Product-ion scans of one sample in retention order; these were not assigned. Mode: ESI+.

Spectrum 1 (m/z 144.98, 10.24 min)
{"mzs": [121.95, 121.97, 123.97, 131.96, 144.99], "intensities": [43, 999, 41, 116, 315]}

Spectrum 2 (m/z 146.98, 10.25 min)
{"mzs": [121.97, 122.97, 123.97, 133.96, 146.98], "intensities": [32, 68, 999, 101, 310]}

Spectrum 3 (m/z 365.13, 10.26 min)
{"mzs": [90.98, 110.03, 158.97, 226.92, 226.95, 227.93, 256.11, 298.94, 322.30, 363.11, 365.14, 365.20], "intensities": [642, 79, 628, 59, 999, 65, 65, 85, 76, 59, 399, 59]}

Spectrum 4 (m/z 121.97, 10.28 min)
{"mzs": [103.96, 121.97, 122.10], "intensities": [49, 999, 176]}

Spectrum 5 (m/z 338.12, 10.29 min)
{"mzs": [135.01, 137.09, 223.11, 226.96, 236.10, 293.26, 294.00, 319.27, 336.27, 338.11, 338.16], "intensities": [105, 162, 99, 105, 115, 199, 115, 89, 136, 999, 141]}

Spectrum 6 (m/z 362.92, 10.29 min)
{"mzs": [90.98, 139.11, 158.97, 159.96, 189.33, 215.00, 220.00, 226.95, 227.96, 228.96, 271.10, 295.10, 296.07, 296.97, 297.01, 316.24, 320.97, 361.15], "intensities": [886, 33, 853, 38, 65, 37, 42, 999, 55, 35, 37, 53, 35, 42, 35, 45, 47, 163]}

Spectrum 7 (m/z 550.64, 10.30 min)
{"mzs": [84.09, 218.92, 226.95, 276.95, 277.18, 277.24, 297.33, 298.35, 308.29, 383.00, 384.96, 413.00, 423.25, 466.00, 490.33, 509.00, 550.48, 550.63], "intensities": [16, 22, 18, 16, 35, 15, 16, 199, 16, 26, 15, 19, 16, 24, 24, 16, 19, 999]}

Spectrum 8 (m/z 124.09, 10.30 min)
{"mzs": [83.07, 105.05, 107.07, 107.13, 122.35, 123.97, 124.00, 124.04, 124.09], "intensities": [12, 10, 11, 14, 12, 44, 10, 15, 999]}

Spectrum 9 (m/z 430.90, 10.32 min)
{"mzs": [90.97, 90.98, 158.97, 226.95, 227.95, 428.31, 429.28, 429.31], "intensities": [40, 223, 327, 999, 33, 46, 63, 47]}

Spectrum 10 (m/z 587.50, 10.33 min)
{"mzs": [80.95, 110.11, 151.15, 218.08, 226.97, 281.90, 305.24, 328.31, 418.94, 424.15, 540.54, 545.02, 583.98, 584.07, 584.37, 584.56, 587.37, 587.50], "intensities": [100, 100, 81, 75, 121, 68, 78, 96, 75, 90, 81, 72, 68, 78, 100, 109, 75, 999]}

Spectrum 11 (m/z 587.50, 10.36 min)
{"mzs": [90.98, 107.96, 217.01, 226.94, 237.15, 311.15, 314.18, 383.18, 418.94, 515.46, 538.62, 553.38, 565.38, 584.62, 585.34, 585.52, 587.50, 587.55], "intensities": [65, 68, 74, 100, 83, 74, 68, 80, 65, 80, 100, 85, 68, 83, 100, 71, 999, 501]}

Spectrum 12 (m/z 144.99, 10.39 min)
{"mzs": [121.97, 123.97, 131.97, 144.99], "intensities": [999, 70, 107, 288]}

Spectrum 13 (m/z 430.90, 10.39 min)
{"mzs": [90.98, 158.97, 184.89, 226.91, 226.96, 227.96, 244.96, 264.06, 281.17, 319.06, 362.93, 380.98, 390.96, 428.30, 428.35, 429.31], "intensities": [395, 597, 81, 36, 999, 49, 32, 40, 38, 32, 36, 32, 36, 75, 32, 173]}

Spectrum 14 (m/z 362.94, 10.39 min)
{"mzs": [90.98, 158.97, 178.25, 226.89, 226.95, 227.95, 253.12, 307.04, 361.14, 363.29], "intensities": [999, 580, 52, 48, 833, 103, 32, 32, 35, 31]}

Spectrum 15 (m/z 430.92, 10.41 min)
{"mzs": [90.98, 133.00, 158.91, 158.97, 226.95, 227.48, 229.05, 294.94, 361.01, 413.01, 428.25, 428.32, 429.30], "intensities": [223, 47, 32, 369, 999, 32, 36, 33, 33, 38, 33, 47, 74]}

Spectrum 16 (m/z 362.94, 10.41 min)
{"mzs": [90.98, 109.00, 115.97, 158.97, 225.08, 226.95, 227.07, 227.96, 360.25, 361.15, 363.07], "intensities": [613, 85, 36, 866, 40, 999, 45, 88, 46, 147, 51]}

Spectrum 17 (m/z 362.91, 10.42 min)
{"mzs": [90.98, 158.97, 168.15, 185.89, 226.95, 244.97, 296.99, 361.15, 363.18], "intensities": [824, 448, 41, 53, 999, 70, 31, 82, 50]}

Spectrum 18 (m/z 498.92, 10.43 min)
{"mzs": [88.63, 90.98, 158.97, 159.98, 187.04, 198.98, 226.95, 227.87, 227.96, 230.00, 243.94, 294.95, 308.59, 319.32, 362.88, 362.93, 389.26, 497.32], "intensities": [38, 243, 168, 41, 48, 36, 999, 42, 104, 36, 56, 107, 44, 48, 41, 122, 47, 45]}

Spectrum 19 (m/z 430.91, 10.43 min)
{"mzs": [90.98, 158.97, 226.95, 227.95, 229.04, 362.94], "intensities": [149, 167, 999, 82, 31, 35]}

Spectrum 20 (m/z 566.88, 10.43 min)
{"mzs": [81.08, 90.98, 95.09, 158.97, 224.11, 226.95, 227.96, 237.11, 282.28, 283.26, 283.30, 294.94, 300.29, 310.31, 362.92, 430.92, 524.01, 566.56], "intensities": [203, 233, 103, 450, 127, 999, 146, 90, 200, 130, 123, 127, 226, 160, 506, 270, 97, 133]}

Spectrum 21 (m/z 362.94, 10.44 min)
{"mzs": [90.98, 91.02, 129.11, 158.94, 158.97, 226.90, 226.95, 228.96, 294.94, 295.88, 296.98, 320.14, 320.88, 342.24, 345.23, 361.15, 361.23, 363.13], "intensities": [891, 58, 66, 48, 999, 79, 856, 137, 48, 55, 61, 58, 79, 50, 50, 48, 48, 48]}

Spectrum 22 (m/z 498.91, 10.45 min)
{"mzs": [90.98, 103.02, 132.97, 134.48, 137.04, 158.97, 193.13, 226.92, 226.95, 294.94, 331.00, 357.13, 361.00, 362.93, 399.11, 399.25, 430.29, 496.37], "intensities": [354, 72, 56, 61, 81, 180, 52, 70, 999, 117, 65, 56, 92, 219, 81, 72, 70, 70]}

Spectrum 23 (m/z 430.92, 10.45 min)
{"mzs": [90.98, 158.97, 226.95, 227.96, 228.96, 266.96, 294.94, 336.32, 355.33, 362.93, 429.28, 429.32, 431.26], "intensities": [191, 301, 999, 161, 64, 31, 62, 31, 34, 68, 59, 41, 38]}

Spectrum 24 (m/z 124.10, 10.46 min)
{"mzs": [82.07, 83.07, 123.97, 124.04, 124.09, 124.12], "intensities": [7, 6, 70, 7, 999, 11]}

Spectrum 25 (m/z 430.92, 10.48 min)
{"mzs": [90.98, 158.97, 226.95, 297.00, 362.93, 428.31, 429.28], "intensities": [190, 157, 999, 30, 43, 33, 43]}

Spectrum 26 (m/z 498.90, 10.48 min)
{"mzs": [90.98, 91.00, 115.97, 127.86, 158.97, 226.95, 236.09, 294.93, 362.88, 362.92, 362.98, 366.99, 409.24, 421.03, 430.92, 431.92, 458.98, 497.25], "intensities": [119, 64, 51, 74, 142, 999, 45, 51, 76, 150, 47, 59, 45, 61, 68, 57, 53, 49]}

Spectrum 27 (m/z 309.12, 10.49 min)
{"mzs": [90.98, 109.03, 160.09, 172.98, 251.12, 307.16, 307.23, 309.06, 309.08, 309.13, 309.18, 309.33], "intensities": [76, 51, 42, 57, 67, 110, 67, 46, 53, 999, 51, 72]}

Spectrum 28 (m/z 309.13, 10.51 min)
{"mzs": [107.05, 123.04, 140.97, 148.93, 155.54, 172.99, 196.10, 197.13, 209.11, 218.89, 226.96, 240.97, 241.04, 262.06, 267.12, 307.21, 307.24, 309.13], "intensities": [50, 46, 53, 58, 70, 183, 43, 46, 55, 53, 67, 82, 48, 58, 46, 58, 82, 999]}

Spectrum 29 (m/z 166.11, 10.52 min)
{"mzs": [124.09, 125.08, 125.11, 126.07, 150.07, 166.10], "intensities": [184, 138, 55, 126, 66, 999]}

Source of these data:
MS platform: impact
Study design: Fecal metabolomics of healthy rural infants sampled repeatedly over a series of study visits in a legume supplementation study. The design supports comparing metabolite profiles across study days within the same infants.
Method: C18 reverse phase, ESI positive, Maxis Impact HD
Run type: blank
Study: Malawi Legume Study
Tags: Stool, metabolomics
